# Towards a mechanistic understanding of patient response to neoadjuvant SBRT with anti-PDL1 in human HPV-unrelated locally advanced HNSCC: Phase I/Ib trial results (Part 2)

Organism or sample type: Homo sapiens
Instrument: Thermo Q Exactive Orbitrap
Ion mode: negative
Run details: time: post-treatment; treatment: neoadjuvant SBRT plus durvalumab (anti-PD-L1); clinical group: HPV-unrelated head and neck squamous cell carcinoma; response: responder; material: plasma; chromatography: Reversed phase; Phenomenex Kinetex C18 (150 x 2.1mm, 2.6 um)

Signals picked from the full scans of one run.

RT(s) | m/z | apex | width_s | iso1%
39 | 284.775 | 2.3e6 | 1 | -
39 | 154.880 | 2.0e6 | 1 | -
39 | 212.839 | 1.9e6 | 1 | -
39 | 386.715 | 1.8e6 | 1 | -
39 | 384.718 | 1.8e6 | 1 | -
39 | 324.762 | 1.7e6 | 1 | -
39 | 502.633 | 1.6e6 | 1 | -
39 | 444.674 | 1.6e6 | 1 | -
39 | 442.677 | 1.5e6 | 1 | -
39 | 286.772 | 1.5e6 | 1 | -
39 | 282.778 | 1.2e6 | 1 | -
39 | 290.775 | 1.2e6 | 2 | -
39 | 330.754 | 1.2e6 | 1 | -
39 | 504.630 | 1.1e6 | 1 | -
39 | 560.591 | 1.1e6 | 1 | -
39 | 446.671 | 1.1e6 | 1 | -
39 | 500.635 | 1.0e6 | 1 | -
39 | 460.648 | 8.8e5 | 1 | -
39 | 562.588 | 8.7e5 | 1 | -
39 | 388.712 | 8.7e5 | 1 | -
39 | 342.733 | 8.6e5 | 1 | -
39 | 558.594 | 7.2e5 | 1 | -
39 | 344.730 | 7.0e5 | 1 | -
39 | 382.721 | 6.7e5 | 1 | -
39 | 402.689 | 6.5e5 | 1 | -
39 | 440.680 | 6.3e5 | 1 | -
39 | 506.626 | 5.1e5 | 1 | -
39 | 274.792 | 4.7e5 | 1 | -
39 | 564.585 | 4.5e5 | 1 | -
39 | 278.830 | 2.3e6 | 1 | -
39 | 108.901 | 2.1e6 | 1 | -
39 | 276.832 | 1.7e6 | 1 | -
39 | 110.898 | 1.2e6 | 1 | -
39 | 280.827 | 1.0e6 | 1 | -
39 | 218.874 | 1.0e6 | 1 | -
39 | 220.871 | 9.5e5 | 1 | -
39 | 336.788 | 5.5e5 | 1 | -
39 | 226.816 | 4.9e5 | 1 | -
39 | 230.080 | 2.6e5 | 1 | -
39 | 131.045 | 2.5e5 | 2 | -
39 | 89.023 | 1.2e8 | 2 | 3
39 | 146.982 | 1.6e7 | 1 | 3
39 | 102.955 | 1.4e7 | 2 | 1
39 | 201.037 | 9.8e6 | 1 | 7
39 | 128.034 | 1.7e6 | 1 | -
39 | 288.858 | 1.1e6 | 1 | -
39 | 286.861 | 1.1e6 | 1 | -
39 | 228.902 | 9.9e5 | 2 | -
39 | 80.915 | 9.9e5 | 2 | -
39 | 203.020 | 9.8e5 | 1 | -
39 | 78.917 | 8.7e5 | 2 | -
39 | 160.914 | 7.3e5 | 2 | -
39 | 230.899 | 6.8e5 | 1 | -
39 | 272.929 | 6.1e5 | 1 | -
39 | 162.911 | 5.3e5 | 1 | -
39 | 282.958 | 4.6e5 | 1 | -
39 | 298.887 | 4.5e5 | 2 | -
39 | 302.874 | 4.3e5 | 1 | -
39 | 300.877 | 3.9e5 | 1 | -
39 | 242.918 | 3.8e5 | 1 | -
39 | 205.017 | 3.1e5 | 1 | -
39 | 304.833 | 2.5e5 | 1 | -
39 | 181.965 | 2.3e5 | 1 | -
39 | 296.973 | 2.2e5 | 1 | -
39 | 162.956 | 2.0e5 | 1 | -
39 | 356.846 | 2.0e5 | 1 | -
39 | 215.032 | 3.0e7 | 2 | 6
39 | 269.088 | 7.9e6 | 1 | -
39 | 157.011 | 7.4e6 | 2 | 4
39 | 145.061 | 5.7e6 | 2 | 5
39 | 116.971 | 3.8e6 | 2 | -
39 | 124.006 | 2.2e6 | 2 | -
39 | 171.026 | 1.8e6 | 2 | -
39 | 118.968 | 1.2e6 | 2 | -
39 | 170.943 | 1.0e6 | 2 | -
39 | 213.017 | 9.4e5 | 2 | -
39 | 296.890 | 7.5e5 | 2 | -
39 | 320.935 | 6.1e5 | 2 | -
39 | 334.950 | 5.2e5 | 2 | -
39 | 267.072 | 4.6e5 | 1 | -
39 | 310.906 | 4.4e5 | 1 | -
39 | 184.959 | 4.3e5 | 2 | -
39 | 145.998 | 3.9e5 | 1 | -
39 | 176.009 | 3.7e5 | 1 | -
39 | 104.034 | 3.5e5 | 2 | -
39 | 292.987 | 3.5e5 | 1 | -
39 | 172.940 | 3.1e5 | 2 | -
39 | 312.903 | 2.7e5 | 1 | -
39 | 194.103 | 2.3e5 | 3 | -
39 | 378.893 | 2.1e5 | 1 | -
39 | 364.877 | 2.1e5 | 1 | -
39 | 198.975 | 2.0e5 | 1 | -
40 | 167.020 | 2.4e7 | 2 | 6
40 | 87.007 | 9.5e6 | 2 | 3
40 | 88.039 | 1.5e6 | 2 | -
40 | 118.050 | 1.4e6 | 2 | -
40 | 238.931 | 1.0e6 | 4 | -
40 | 177.040 | 1.0e6 | 2 | -
40 | 213.049 | 8.1e5 | 2 | -
40 | 156.027 | 7.9e5 | 2 | -
40 | 252.947 | 6.5e5 | 2 | -
40 | 154.995 | 6.2e5 | 1 | -
40 | 306.919 | 6.1e5 | 7 | -
40 | 235.008 | 5.6e5 | 1 | -
40 | 186.038 | 5.2e5 | 2 | -
40 | 74.023 | 5.0e5 | 2 | -
40 | 223.045 | 4.8e5 | 1 | -
40 | 159.029 | 3.8e5 | 1 | -
40 | 240.928 | 3.4e5 | 3 | -
40 | 168.017 | 3.3e5 | 1 | -
40 | 85.028 | 3.3e5 | 2 | -
40 | 307.002 | 3.0e5 | 2 | -
40 | 164.956 | 2.8e5 | 2 | -
40 | 348.966 | 2.8e5 | 1 | -
40 | 170.042 | 2.6e5 | 1 | -
40 | 388.922 | 2.5e5 | 2 | -
40 | 131.081 | 2.5e5 | 2 | -
40 | 175.024 | 2.5e5 | 1 | -
40 | 402.938 | 2.5e5 | 2 | -
40 | 298.114 | 2.4e5 | 2 | -
40 | 312.823 | 2.4e5 | 4 | -
40 | 254.944 | 2.2e5 | 2 | -
40 | 174.087 | 2.1e5 | 2 | -
40 | 277.033 | 2.0e5 | 1 | -
40 | 308.916 | 2.0e5 | 5 | -
40 | 169.011 | 2.0e5 | 1 | -
40 | 142.011 | 1.9e5 | 2 | -
40 | 112.984 | 2.5e7 | 7 | 2
40 | 179.055 | 2.4e7 | 2 | 6
40 | 127.000 | 1.4e7 | 4 | 3
40 | 225.061 | 1.2e7 | 2 | 7
40 | 141.016 | 7.0e6 | 4 | 4
40 | 103.039 | 5.3e6 | 1 | 4
40 | 101.023 | 4.7e6 | 2 | 4
40 | 161.044 | 4.0e6 | 2 | 6
40 | 119.034 | 4.0e6 | 2 | 4
40 | 113.023 | 3.5e6 | 2 | 4
40 | 71.012 | 3.2e6 | 2 | 3
40 | 143.034 | 3.1e6 | 2 | 6
40 | 194.988 | 1.8e6 | 4 | 5
40 | 276.992 | 1.4e6 | 4 | 6
40 | 131.034 | 1.1e6 | 2 | 6
40 | 154.061 | 1.1e6 | 2 | 6
40 | 209.004 | 1.0e6 | 3 | 9
40 | 239.077 | 9.8e5 | 1 | -
40 | 291.007 | 8.2e5 | 3 | 9
40 | 293.049 | 7.5e5 | 2 | 8
40 | 359.120 | 7.5e5 | 1 | -
40 | 358.995 | 6.9e5 | 3 | -
40 | 149.044 | 6.3e5 | 2 | -
40 | 223.019 | 4.8e5 | 3 | -
40 | 283.103 | 4.7e5 | 1 | -
40 | 307.065 | 4.1e5 | 1 | -
40 | 426.982 | 3.4e5 | 4 | -
40 | 373.010 | 3.1e5 | 3 | -
40 | 305.023 | 2.7e5 | 3 | -
40 | 125.023 | 2.6e5 | 2 | -
40 | 440.998 | 2.3e5 | 3 | -
40 | 95.012 | 2.2e5 | 1 | -
40 | 120.011 | 2.1e5 | 1 | -
40 | 321.080 | 2.1e5 | 1 | -
40 | 268.104 | 2.0e5 | 2 | -
40 | 294.119 | 2.4e5 | 1 | -
40 | 196.946 | 1.9e5 | 7 | -
41 | 114.055 | 2.9e6 | 1 | 5
41 | 182.043 | 1.3e6 | 1 | -
41 | 197.031 | 3.9e5 | 1 | -
41 | 196.058 | 3.2e5 | 1 | -
41 | 199.037 | 3.2e5 | 1 | -
41 | 129.054 | 6.0e6 | 1 | -
41 | 130.086 | 5.2e6 | 1 | -
41 | 116.070 | 5.2e6 | 1 | -
41 | 180.066 | 3.7e6 | 1 | 10
41 | 115.039 | 2.7e6 | 1 | -
41 | 117.054 | 2.5e6 | 1 | -
41 | 112.050 | 1.9e6 | 1 | -
41 | 184.058 | 1.9e6 | 1 | -
41 | 209.066 | 1.8e6 | 1 | 8
41 | 198.074 | 1.7e6 | 1 | -
41 | 333.041 | 1.3e6 | 1 | -
41 | 332.040 | 1.1e6 | 1 | -
41 | 331.540 | 7.5e5 | 1 | -
41 | 148.043 | 5.6e5 | 1 | -
41 | 343.026 | 4.4e5 | 1 | -
41 | 223.082 | 4.0e5 | 1 | -
41 | 121.028 | 3.8e5 | 2 | -
41 | 135.030 | 3.1e5 | 1 | -
41 | 238.077 | 2.9e5 | 1 | -
41 | 252.046 | 2.6e5 | 1 | -
41 | 320.034 | 2.4e5 | 1 | -
41 | 194.045 | 2.2e5 | 1 | -
41 | 185.042 | 2.2e5 | 2 | -
41 | 144.011 | 2.1e5 | 1 | -
41 | 212.090 | 2.1e5 | 1 | -
41 | 146.081 | 1.9e5 | 2 | -
41 | 164.071 | 1.1e6 | 2 | 9
41 | 232.059 | 2.3e5 | 2 | -
42 | 344.979 | 9.6e5 | 5 | 7
42 | 412.967 | 5.0e5 | 5 | -
42 | 480.954 | 3.2e5 | 6 | 11
42 | 292.966 | 2.2e5 | 5 | -
42 | 374.969 | 2.1e5 | 5 | -
42 | 262.976 | 2.1e6 | 6 | 6
42 | 330.964 | 1.6e6 | 6 | 6
42 | 398.951 | 7.7e5 | 6 | 7
42 | 346.937 | 4.6e5 | 6 | 8
42 | 466.938 | 4.5e5 | 6 | 9
42 | 203.082 | 4.5e5 | 4 | 10
42 | 414.925 | 3.5e5 | 5 | -
42 | 360.953 | 3.3e5 | 5 | 9
42 | 278.950 | 3.3e5 | 6 | -
42 | 428.940 | 2.7e5 | 5 | 11
42 | 494.970 | 2.4e5 | 5 | -
42 | 496.928 | 2.3e5 | 5 | 11
42 | 374.906 | 1.9e5 | 7 | -
43 | 128.958 | 9.1e5 | 9 | -
43 | 482.912 | 3.9e5 | 6 | 10
43 | 534.926 | 3.0e5 | 4 | 12
43 | 550.900 | 2.4e5 | 4 | 11
45 | 248.960 | 3.7e6 | 6 | 5
45 | 180.972 | 2.4e6 | 7 | -
45 | 316.948 | 2.3e6 | 5 | 6
45 | 384.935 | 9.7e5 | 5 | 6
45 | 332.922 | 7.1e5 | 5 | 6
45 | 264.934 | 5.8e5 | 6 | 4
45 | 452.923 | 5.2e5 | 5 | 9
45 | 400.909 | 4.7e5 | 5 | 8
45 | 468.896 | 4.2e5 | 5 | 9
45 | 520.910 | 2.8e5 | 5 | 10
45 | 536.884 | 2.8e5 | 5 | 8
46 | 288.953 | 4.1e5 | 3 | 4
46 | 220.965 | 3.7e5 | 3 | -
46 | 356.940 | 1.9e5 | 3 | -
47 | 286.937 | 3.0e5 | 3 | 5
48 | 84.989 | 6.3e5 | 6 | -
48 | 218.949 | 5.7e5 | 4 | 4
48 | 152.977 | 4.7e5 | 5 | 2
48 | 99.005 | 2.9e5 | 5 | -
48 | 234.923 | 2.3e5 | 4 | -
49 | 190.954 | 3.6e5 | 5 | -
50 | 162.959 | 2.1e5 | 6 | -
50 | 191.019 | 2.1e5 | 20 | -
51 | 100.998 | 2.8e5 | 7 | -
52 | 180.066 | 7.1e5 | 3 | 9
53 | 130.086 | 1.9e6 | 3 | 7
59 | 134.893 | 6.4e5 | 25 | -
59 | 136.890 | 2.0e5 | 17 | -
60 | 75.007 | 2.6e5 | 55 | -
77 | 129.054 | 4.9e5 | 18 | 6
82 | 164.071 | 6.0e5 | 17 | -
85 | 178.050 | 3.2e5 | 7 | 9
92 | 113.034 | 2.6e5 | 48 | -
92 | 85.003 | 2.3e5 | 50 | -
95 | 98.023 | 2.9e5 | 51 | 4
95 | 115.050 | 2.4e5 | 40 | -
104 | 116.927 | 7.0e5 | 72 | -
104 | 68.013 | 4.0e5 | 53 | -
104 | 263.104 | 3.4e5 | 2 | -
104 | 280.155 | 3.3e5 | 1 | -
104 | 99.019 | 2.3e5 | 58 | -
104 | 172.990 | 2.0e7 | 2 | 6
104 | 203.082 | 1.3e7 | 2 | 12
104 | 126.904 | 4.9e6 | 58 | -
104 | 83.024 | 1.8e6 | 50 | 4
104 | 103.013 | 1.3e6 | 28 | 2
104 | 271.070 | 6.6e5 | 2 | 12
104 | 430.032 | 5.3e5 | 1 | -
104 | 109.039 | 4.3e5 | 7 | 5
104 | 432.029 | 3.3e5 | 1 | -
104 | 312.823 | 3.0e5 | 40 | -
104 | 82.028 | 2.6e5 | 36 | -
104 | 298.807 | 2.6e5 | 54 | -
104 | 246.075 | 1.9e5 | 1 | -
104 | 212.002 | 3.4e6 | 2 | 8
104 | 224.061 | 1.9e6 | 2 | 20
104 | 369.155 | 1.5e6 | 2 | 17
104 | 179.056 | 1.1e6 | 2 | 7
104 | 238.077 | 6.0e5 | 1 | 21
104 | 142.065 | 3.5e5 | 2 | -
104 | 146.960 | 2.5e5 | 13 | -
104 | 206.942 | 1.9e5 | 19 | -
104 | 385.150 | 1.9e5 | 2 | -
105 | 153.018 | 2.6e6 | 2 | 7
105 | 174.955 | 1.9e6 | 2 | 3
105 | 188.971 | 5.1e5 | 2 | 4
105 | 146.937 | 2.9e5 | 2 | -
105 | 190.928 | 2.7e5 | 2 | -
105 | 186.055 | 2.5e5 | 2 | -
105 | 188.951 | 2.3e5 | 2 | -
105 | 187.006 | 8.9e6 | 2 | 8
105 | 230.996 | 5.1e6 | 2 | 9
105 | 158.977 | 4.0e5 | 3 | 11
105 | 151.039 | 3.7e5 | 2 | -
105 | 256.155 | 2.5e5 | 2 | 12
105 | 263.628 | 2.4e5 | 2 | 26
105 | 178.066 | 2.1e5 | 2 | -
106 | 121.028 | 1.3e6 | 2 | 7
106 | 475.091 | 7.7e5 | 1 | 21
106 | 157.086 | 6.0e5 | 2 | 9
106 | 168.988 | 5.7e5 | 2 | -
106 | 254.623 | 4.3e5 | 2 | 35
106 | 270.171 | 2.4e5 | 2 | -
106 | 212.979 | 2.4e5 | 2 | -
106 | 471.159 | 5.3e5 | 2 | 22
106 | 199.006 | 4.4e5 | 2 | -
106 | 383.153 | 2.7e5 | 2 | 22
106 | 353.160 | 2.2e7 | 2 | 20
106 | 245.049 | 2.4e6 | 2 | 10
106 | 707.328 | 7.6e5 | 1 | -
106 | 177.127 | 4.4e5 | 2 | -
106 | 421.148 | 4.0e5 | 2 | 23
106 | 389.137 | 3.1e5 | 2 | -
106 | 593.245 | 3.0e5 | 2 | 35
106 | 257.139 | 2.5e5 | 3 | 13
106 | 201.022 | 2.2e5 | 1 | -
106 | 259.155 | 2.0e5 | 2 | -
107 | 273.080 | 3.5e6 | 2 | 14
107 | 171.102 | 6.6e5 | 7 | 11
107 | 223.097 | 1.9e5 | 2 | 15
107 | 413.200 | 2.1e5 | 2 | -
107 | 166.992 | 2.0e5 | 1 | -
108 | 246.950 | 5.3e7 | 2 | 3
108 | 221.081 | 3.8e5 | 2 | -
108 | 214.144 | 6.9e5 | 2 | 10
108 | 159.102 | 2.0e5 | 4 | 11
108 | 201.113 | 1.9e5 | 2 | -
108 | 285.083 | 5.8e6 | 5 | 9
108 | 239.077 | 4.7e6 | 6 | 4
108 | 185.117 | 6.6e5 | 2 | 10
108 | 481.046 | 6.4e5 | 2 | 20
108 | 299.099 | 6.2e5 | 5 | 9
108 | 299.044 | 5.7e5 | 4 | -
108 | 240.077 | 3.1e5 | 6 | 19
108 | 248.080 | 2.0e5 | 2 | 30
108 | 345.050 | 1.9e5 | 7 | 14
109 | 367.158 | 1.6e6 | 2 | 22
109 | 275.054 | 5.9e5 | 5 | 4
109 | 207.102 | 4.5e6 | 1 | 12
109 | 163.112 | 9.0e5 | 2 | -
109 | 215.128 | 5.7e5 | 3 | 11
109 | 397.205 | 2.1e5 | 2 | -
110 | 369.174 | 2.9e5 | 2 | 23
110 | 228.160 | 1.0e6 | 2 | 12
110 | 254.000 | 3.5e5 | 2 | -
110 | 244.908 | 2.5e5 | 1 | -
110 | 246.905 | 2.4e5 | 1 | -
110 | 564.330 | 2.2e5 | 6 | 27
110 | 255.998 | 2.2e5 | 1 | -
110 | 448.307 | 1.9e5 | 2 | 25
111 | 239.091 | 1.4e6 | 2 | 13
111 | 540.330 | 1.2e6 | 4 | 27
111 | 173.117 | 7.7e5 | 2 | 9
111 | 227.128 | 2.5e5 | 4 | 14
111 | 290.197 | 2.2e5 | 2 | -
112 | 253.083 | 3.4e5 | 2 | -
113 | 242.176 | 6.4e6 | 2 | 14
113 | 383.987 | 2.1e6 | 2 | 16
113 | 207.105 | 6.9e5 | 6 | 7
113 | 221.121 | 6.5e5 | 9 | 7
113 | 229.144 | 6.1e5 | 2 | 12
113 | 568.362 | 3.4e5 | 8 | 31
113 | 134.893 | 2.9e5 | 8 | -
113 | 241.144 | 2.7e5 | 4 | 12
113 | 197.807 | 2.4e5 | 6 | -
113 | 387.980 | 2.3e5 | 1 | -
115 | 151.039 | 9.9e5 | 2 | 8
116 | 277.184 | 5.1e5 | 2 | 13
116 | 265.148 | 2.2e6 | 2 | 12
116 | 297.153 | 5.9e5 | 2 | 17
117 | 243.160 | 1.1e6 | 2 | 13
117 | 291.200 | 2.0e5 | 2 | 15
118 | 311.169 | 1.7e6 | 2 | 18
118 | 267.124 | 2.9e5 | 1 | -
119 | 540.330 | 2.7e6 | 3 | 28
119 | 325.184 | 1.4e6 | 2 | 18
119 | 554.346 | 5.8e5 | 3 | 27
120 | 339.200 | 5.0e5 | 2 | 21
121 | 566.346 | 4.8e5 | 3 | 30
121 | 293.177 | 2.9e5 | 4 | 16
128 | 103.016 | 4.1e5 | 3 | -
128 | 100.998 | 1.3e6 | 15 | -
131 | 103.016 | 6.6e5 | 3 | -
131 | 128.011 | 3.2e5 | 7 | -
131 | 132.006 | 1.9e5 | 22 | -
132 | 90.008 | 4.3e6 | 20 | -
132 | 124.014 | 2.7e6 | 22 | -
132 | 122.035 | 2.7e6 | 22 | 5
132 | 108.019 | 2.6e6 | 20 | 4
132 | 93.008 | 2.4e6 | 20 | -
132 | 99.019 | 1.8e6 | 16 | -
132 | 118.003 | 1.2e6 | 22 | -
132 | 104.024 | 1.1e6 | 20 | -
132 | 97.003 | 8.2e5 | 22 | -
132 | 69.008 | 8.2e5 | 22 | -
132 | 107.011 | 7.7e5 | 20 | -
132 | 103.016 | 7.7e5 | 2 | -
132 | 80.000 | 7.2e5 | 20 | -
132 | 94.003 | 7.2e5 | 22 | -
132 | 102.008 | 7.1e5 | 20 | -
132 | 107.024 | 6.0e5 | 22 | -
